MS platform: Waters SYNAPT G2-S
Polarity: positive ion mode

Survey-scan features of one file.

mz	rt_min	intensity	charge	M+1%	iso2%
759.219	0.23	7.3e2	-	-	-
133.063	0.37	4.9e2	-	-	-
832.240	0.49	6.6e2	-	-	-
710.196	0.49	5.6e2	-	-	-
515.535	0.55	7.5e2	-	-	-
515.410	0.57	2.7e3	1	29	-
537.392	0.57	1.1e3	-	-	-
180.978	0.57	6.5e2	-	-	-
235.168	0.59	4.9e2	-	-	-
353.213	0.61	6.8e2	-	-	-
159.117	0.61	5.8e2	-	-	-
233.153	0.61	5.5e2	-	-	-
217.157	0.61	5.3e2	-	-	-
761.216	0.61	4.5e2	-	-	-
291.155	0.63	7.6e2	-	-	-
285.150	0.64	1.3e3	-	-	-
307.129	0.64	6.1e2	-	-	-
309.166	0.68	5.1e2	-	-	-
752.233	0.69	4.8e2	-	-	-
217.104	0.73	1.4e3	-	-	-
169.133	0.73	1.0e3	-	-	-
230.247	0.73	7.7e2	-	-	-
209.152	0.73	6.4e2	-	-	-
226.180	0.75	1.2e3	-	-	-
240.986	0.76	2.9e3	1	26	15
225.009	0.76	2.0e3	-	-	-
322.989	0.76	9.1e2	-	-	-
101.008	0.76	7.7e2	-	-	-
104.992	0.76	6.8e2	-	-	-
111.092	0.76	5.0e2	-	-	-
227.006	0.76	4.6e2	-	-	-
256.964	0.78	1.3e3	-	-	-
307.011	0.78	7.9e2	-	-	-
226.009	0.78	5.9e2	-	-	-
338.967	0.78	5.5e2	-	-	-
230.140	0.80	4.8e2	-	-	-
758.219	0.98	1.1e3	-	-	-
684.198	1.03	1.1e3	-	-	-
759.217	1.03	8.8e2	1	74	-
610.181	1.07	5.0e2	-	-	-
514.532	1.11	3.0e3	1	37	8
486.501	1.11	1.8e3	1	44	-
751.229	1.11	9.3e2	-	-	-
760.223	1.11	6.6e2	1	59	-
686.197	1.11	6.4e2	1	64	-
832.229	1.11	6.1e2	-	-	-
458.470	1.13	3.3e3	1	31	-
171.149	1.13	1.0e3	-	-	-
834.231	1.13	5.1e2	-	-	-
611.179	1.13	4.6e2	-	-	-
388.393	1.16	5.8e2	-	-	-
326.377	1.18	6.1e2	1	18	-
241.987	1.20	5.3e2	-	-	-
360.361	1.21	4.3e4	1	24	3
268.299	1.21	1.3e3	1	20	-
332.330	1.23	1.4e5	1	20	2
240.268	1.23	2.5e3	1	22	-
142.035	1.23	1.4e3	1	16	-
684.199	1.27	1.4e3	-	-	-
758.226	1.27	4.5e2	-	-	-
304.299	1.28	2.5e4	1	22	2
212.236	1.28	4.7e2	-	-	-
284.330	1.32	8.1e3	1	22	3
225.009	1.33	1.3e3	-	-	-
322.988	1.33	6.3e2	-	-	-
833.238	1.33	5.3e2	-	-	-
256.964	1.35	1.1e3	-	-	-
285.042	1.35	5.6e2	-	-	-
241.990	1.38	5.0e2	-	-	-
227.006	1.38	4.6e2	-	-	-
550.624	1.41	6.0e2	-	-	-
144.032	1.43	5.5e2	-	-	-
123.091	1.43	5.2e2	-	-	-
758.215	1.67	1.1e3	-	-	-
124.087	1.67	7.2e2	-	-	-
242.984	1.67	5.6e2	-	-	-
194.153	1.75	4.9e2	-	-	-
752.233	1.77	4.9e2	1	33	-
217.105	1.85	4.6e2	-	-	-
751.233	1.87	7.5e2	-	-	-
834.235	1.87	4.9e2	-	-	-
111.092	1.92	4.7e2	-	-	-
759.214	1.95	5.5e2	-	-	-
362.371	1.95	5.3e2	-	-	-
710.203	1.99	7.6e2	-	-	-
832.228	2.02	5.4e2	-	-	-
486.504	2.12	9.1e2	-	-	-
832.236	2.16	6.7e2	-	-	-
487.504	2.22	5.4e2	-	-	-
833.236	2.27	6.3e2	-	-	-
800.240	2.27	4.6e2	-	-	-
610.185	2.29	5.1e2	-	-	-
124.087	2.31	6.1e2	-	-	-
686.198	2.32	5.8e2	-	-	-
610.180	2.47	4.7e2	-	-	-
225.010	2.51	7.7e2	-	-	-
124.087	2.63	6.8e2	-	-	-
832.243	2.66	4.7e2	-	-	-
832.230	2.74	6.5e2	-	-	-
459.475	2.77	4.8e2	-	-	-
710.203	2.86	5.7e2	-	-	-
610.181	2.90	4.7e2	-	-	-
760.221	3.10	7.3e2	-	-	-
169.133	3.10	5.0e2	-	-	-
262.980	3.11	4.5e2	-	-	-
217.104	3.15	4.7e2	-	-	-
322.989	3.16	8.9e2	-	-	-
104.992	3.23	6.6e2	-	-	-
307.011	3.23	5.2e2	-	-	-
125.025	3.26	1.3e3	-	-	-
140.002	3.26	1.3e3	-	-	-
101.008	3.26	8.9e2	-	-	-
226.010	3.26	5.9e2	-	-	-
143.018	3.26	4.8e2	-	-	-
240.986	3.28	3.1e3	1	21	24
256.964	3.28	2.0e3	-	-	-
126.022	3.28	1.4e3	-	-	-
227.007	3.28	6.5e2	-	-	-
225.009	3.30	2.1e3	-	-	-
285.040	3.30	8.0e2	-	-	-
338.966	3.30	4.7e2	-	-	-
169.133	3.36	4.8e2	-	-	-
157.133	3.40	9.7e2	-	-	-
198.160	3.42	1.0e3	-	-	-
139.123	3.42	9.3e2	1	17	-
171.149	3.42	5.0e2	-	-	-
144.102	3.43	1.3e3	-	-	-
118.086	3.43	6.3e2	-	-	-
684.200	3.45	2.0e3	1	70	61
297.144	3.47	3.1e3	1	21	-
780.244	3.47	1.1e3	1	41	14
208.169	3.47	8.4e2	-	-	-
268.299	3.47	6.1e2	1	20	-
758.217	3.48	2.2e3	-	-	-
832.236	3.48	1.4e3	1	81	-
230.140	3.48	8.6e2	-	-	-
126.055	3.48	5.0e2	-	-	-
487.504	3.48	4.6e2	-	-	-
760.217	3.50	1.3e3	-	-	-
610.181	3.50	1.1e3	1	45	-
710.202	3.53	7.7e2	-	-	-
226.106	3.53	5.0e2	-	-	-
182.190	3.55	1.4e3	-	-	-
834.236	3.55	7.8e2	1	63	-
143.118	3.56	1.1e3	-	-	-
194.154	3.56	6.2e2	-	-	-
687.197	3.56	4.6e2	-	-	-
759.218	3.58	1.5e3	-	-	-
124.087	3.60	9.2e2	-	-	-
550.627	3.60	4.9e2	-	-	-
710.210	3.60	4.6e2	-	-	-
125.108	3.62	8.2e2	-	-	-
184.143	3.62	6.6e2	-	-	-
761.216	3.62	6.5e2	-	-	-
835.240	3.62	6.2e2	1	40	-
248.150	3.62	5.6e2	-	-	-
832.238	3.65	9.5e2	-	-	-
129.102	3.67	4.2e3	-	-	-
111.092	3.68	7.3e3	-	-	-
170.128	3.68	6.3e3	-	-	-
800.241	3.74	6.9e2	1	33	26
752.233	3.74	4.5e2	-	-	-
833.233	4.12	4.8e2	-	-	-
104.993	4.15	5.1e2	-	-	-
760.214	4.15	4.8e2	1	46	-
278.951	4.31	7.1e2	-	-	-
751.230	4.49	7.1e2	-	-	-
256.964	4.52	1.1e3	-	-	-
101.009	4.52	8.3e2	-	-	-
322.988	4.52	6.0e2	-	-	-
752.230	4.54	5.5e2	-	-	-
104.992	4.56	6.8e2	-	-	-
240.986	4.58	1.9e3	1	27	-
225.009	4.58	1.3e3	-	-	-
140.002	4.60	8.4e2	-	-	-
307.011	4.60	5.9e2	-	-	-
247.003	4.60	4.7e2	-	-	-
125.026	4.62	1.1e3	-	-	-
126.022	4.66	7.8e2	-	-	-
194.117	4.69	4.7e2	-	-	-
124.024	4.71	5.2e3	-	-	-
751.228	4.71	8.4e2	-	-	-
759.215	4.71	6.0e2	-	-	-
142.035	4.72	1.0e3	1	12	-
322.991	4.76	6.3e2	-	-	-
143.030	4.78	1.1e3	-	-	-
285.331	4.81	5.4e2	-	-	-
832.243	4.81	5.1e2	-	-	-
297.144	4.84	7.3e2	-	-	-
344.982	4.91	1.1e3	-	-	-
104.993	4.92	2.1e3	-	-	-
262.981	4.92	1.2e3	-	-	-
247.003	4.92	1.1e3	1	23	-
128.953	4.92	8.2e2	-	-	-
144.927	4.92	4.8e2	-	-	-
760.217	5.01	5.9e2	1	56	-
752.235	5.03	4.6e2	-	-	-
834.232	5.04	4.6e2	-	-	-
759.220	5.08	7.6e2	-	-	-
710.204	5.14	5.0e2	-	-	-
833.239	5.30	4.5e2	-	-	-
758.218	5.44	9.5e2	-	-	-
486.502	5.53	8.0e2	-	-	-
833.236	5.56	4.6e2	-	-	-
758.209	5.60	5.9e2	-	-	-
212.237	5.63	4.9e2	-	-	-
515.537	5.63	4.6e2	-	-	-
759.219	5.71	7.7e2	-	-	-
751.229	5.75	7.9e2	-	-	-
208.169	5.80	6.5e2	1	21	-
760.218	5.82	7.6e2	-	-	-
515.538	5.82	4.5e2	-	-	-
758.223	5.87	7.9e2	-	-	-
751.238	6.28	5.1e2	-	-	-
126.055	6.35	5.7e2	-	-	-
751.227	6.55	6.0e2	-	-	-
686.198	6.55	5.5e2	-	-	-
124.087	6.57	6.3e2	-	-	-
833.239	6.64	5.1e2	-	-	-
751.233	6.82	6.3e2	-	-	-
710.201	6.84	5.0e2	-	-	-
156.065	6.92	4.7e2	-	-	-
212.236	6.96	5.9e2	1	20	-
832.240	6.98	6.0e2	-	-	-
685.202	6.98	5.1e2	-	-	-
285.336	7.06	5.4e2	-	-	-
759.223	7.18	5.2e2	-	-	-
760.215	7.26	6.0e2	-	-	-
285.333	7.31	5.9e2	-	-	-
834.244	7.34	4.5e2	-	-	-
832.236	7.39	6.4e2	-	-	-
685.201	7.39	6.0e2	-	-	-
684.192	7.39	5.0e2	-	-	-
751.229	7.41	5.5e2	-	-	-
156.065	7.44	5.7e2	-	-	-
348.324	7.56	5.2e2	-	-	-
685.200	7.77	5.7e2	-	-	-
832.240	7.93	5.7e2	-	-	-
684.199	8.00	8.4e2	-	-	-
124.087	8.05	5.8e2	-	-	-
760.218	8.10	7.8e2	1	54	-
285.334	8.15	6.4e2	-	-	-
834.233	8.20	4.5e2	-	-	-
458.470	8.34	8.9e2	-	-	-
236.148	8.50	9.2e2	-	-	-
833.240	8.50	4.5e2	-	-	-
832.233	8.54	5.1e2	-	-	-
760.220	8.57	4.6e2	-	-	-
684.200	8.67	7.6e2	-	-	-
212.236	8.67	4.7e2	-	-	-
280.962	8.75	8.7e2	-	-	-
302.945	8.75	5.5e2	-	-	-
832.235	8.75	5.2e2	-	-	-
685.200	8.77	6.4e2	-	-	-
158.950	8.79	4.5e2	-	-	-
316.906	8.79	4.5e2	-	-	-
138.054	8.81	4.7e2	-	-	-
759.218	8.99	7.6e2	1	41	-
832.235	9.06	5.0e2	-	-	-
684.199	9.17	8.9e2	-	-	-
124.087	9.17	5.6e2	-	-	-
299.150	9.29	7.2e2	-	-	-
833.241	9.33	6.4e2	-	-	-
227.110	9.33	5.0e2	-	-	-
832.236	9.65	5.9e2	-	-	-
458.471	9.73	5.0e2	-	-	-
832.235	9.91	5.1e2	-	-	-
684.205	9.93	4.7e2	-	-	-
212.237	10.10	5.0e2	-	-	-
832.237	10.18	5.4e2	-	-	-
760.224	10.18	4.8e2	-	-	-
285.335	10.22	5.2e2	-	-	-
226.107	10.28	3.2e3	-	-	-
124.087	10.30	5.6e2	-	-	-
156.065	10.40	6.3e2	-	-	-
227.110	10.47	5.0e2	-	-	-
458.469	10.49	6.7e2	-	-	-
685.201	10.51	5.4e2	-	-	-
299.149	10.53	5.1e2	-	-	-
458.475	10.57	5.2e2	-	-	-
759.222	10.69	4.6e2	-	-	-
254.100	10.85	7.1e2	-	-	-
126.055	10.90	8.7e2	-	-	-
156.065	10.90	6.6e2	-	-	-
138.055	10.99	5.4e2	-	-	-
297.143	11.07	5.5e4	1	13	-
758.210	11.12	5.0e2	-	-	-
158.950	11.12	4.6e2	-	-	-
299.148	11.17	1.1e3	-	-	-
227.110	11.19	4.9e2	-	-	-
254.102	11.21	1.0e3	-	-	-
514.527	11.21	5.3e2	-	-	-
283.127	11.26	8.2e2	-	-	-
236.148	11.27	1.6e3	-	-	-
306.305	11.29	5.3e2	-	-	-
313.138	11.51	5.3e2	-	-	-
684.198	11.54	6.7e2	-	-	-
299.110	11.81	5.1e2	-	-	-
115.787	11.86	5.0e2	-	-	-
182.125	11.89	4.7e2	-	-	-
182.191	11.93	4.8e2	-	-	-
115.323	11.96	5.8e2	-	-	-
182.862	11.96	5.0e2	-	-	-
182.602	11.98	6.0e2	-	-	-
115.881	11.98	5.8e2	-	-	-
182.835	11.99	6.4e2	-	-	-
115.615	12.01	7.0e2	-	-	-
115.284	12.01	5.7e2	-	-	-
115.316	12.01	5.0e2	-	-	-
115.866	12.01	4.8e2	-	-	-
115.669	12.05	5.7e2	-	-	-
115.417	12.05	4.6e2	-	-	-
115.905	12.05	4.6e2	-	-	-
115.404	12.06	7.4e2	-	-	-
115.501	12.06	7.3e2	-	-	-
115.366	12.06	6.4e2	-	-	-
182.080	12.06	4.6e2	-	-	-
115.706	12.08	9.4e2	-	-	-
115.335	12.08	7.9e2	-	-	-
115.386	12.08	7.4e2	-	-	-
182.723	12.08	7.1e2	-	-	-
182.714	12.08	5.9e2	-	-	-
182.646	12.10	8.3e2	-	-	-
182.904	12.10	6.3e2	-	-	-
182.134	12.10	5.3e2	-	-	-
182.331	12.10	4.5e2	-	-	-
115.766	12.13	1.2e3	-	-	-
182.118	12.13	9.2e2	-	-	-
115.480	12.13	7.9e2	-	-	-
115.351	12.13	7.5e2	-	-	-
182.139	12.13	7.3e2	-	-	-
115.360	12.13	7.0e2	-	-	-
182.196	12.13	6.4e2	-	-	-
115.247	12.13	5.8e2	-	-	-
115.523	12.13	5.6e2	-	-	-
182.181	12.13	5.0e2	-	-	-
118.345	12.13	4.9e2	-	-	-
115.872	12.14	1.0e3	-	-	-
115.314	12.14	7.5e2	-	-	-
115.283	12.14	6.5e2	-	-	-
182.845	12.14	5.8e2	-	-	-
182.622	12.14	5.3e2	-	-	-
182.767	12.14	5.2e2	-	-	-
115.652	12.16	8.4e2	-	-	-
182.175	12.16	8.0e2	-	-	-
115.884	12.16	7.5e2	-	-	-
182.763	12.16	7.5e2	-	-	-
115.269	12.16	7.4e2	-	-	-
182.799	12.16	7.0e2	-	-	-
115.423	12.16	6.9e2	-	-	-
115.451	12.16	6.8e2	-	-	-
115.731	12.16	5.7e2	-	-	-
182.204	12.16	5.5e2	-	-	-
115.528	12.16	5.4e2	-	-	-
182.916	12.16	5.2e2	-	-	-
115.667	12.18	1.1e3	-	-	-
115.782	12.18	1.0e3	-	-	-
182.231	12.18	8.1e2	3	58	-
182.095	12.18	7.9e2	-	-	-
115.833	12.18	7.1e2	-	-	-
182.686	12.18	6.9e2	-	-	-
115.391	12.18	6.3e2	-	-	-
115.238	12.18	6.3e2	-	-	-
115.308	12.18	6.0e2	-	-	-
182.642	12.18	6.0e2	-	-	-
182.653	12.18	6.0e2	-	-	-
115.920	12.18	5.5e2	-	-	-
212.237	12.18	4.7e2	-	-	-
115.736	12.19	1.0e3	-	-	-
115.868	12.19	9.7e2	-	-	-
182.659	12.19	8.8e2	-	-	-
115.294	12.19	8.3e2	-	-	-
115.288	12.19	7.8e2	-	-	-
115.662	12.19	7.1e2	-	-	-
182.031	12.19	6.0e2	-	-	-
118.319	12.19	5.2e2	-	-	-
115.355	12.19	5.1e2	-	-	-
115.211	12.19	5.1e2	-	-	-
182.794	12.21	8.9e2	-	-	-
115.792	12.21	8.4e2	-	-	-
182.638	12.21	7.4e2	-	-	-
182.731	12.21	7.2e2	-	-	-
118.331	12.21	7.0e2	-	-	-
115.676	12.21	6.6e2	-	-	-
182.825	12.21	5.9e2	-	-	-
182.301	12.21	5.8e2	-	-	-
115.564	12.21	5.3e2	-	-	-
182.073	12.21	4.6e2	-	-	-
115.376	12.23	8.0e2	-	-	-
115.340	12.23	7.8e2	-	-	-
115.770	12.23	7.6e2	-	-	-
182.691	12.23	7.3e2	-	-	-
182.877	12.23	4.9e2	-	-	-
115.746	12.25	1.2e3	-	-	-
182.199	12.25	1.0e3	-	-	-
115.818	12.25	8.7e2	-	-	-
115.755	12.25	7.8e2	-	-	-
115.332	12.25	7.5e2	-	-	-
115.627	12.25	7.5e2	-	-	-
182.866	12.25	6.7e2	-	-	-
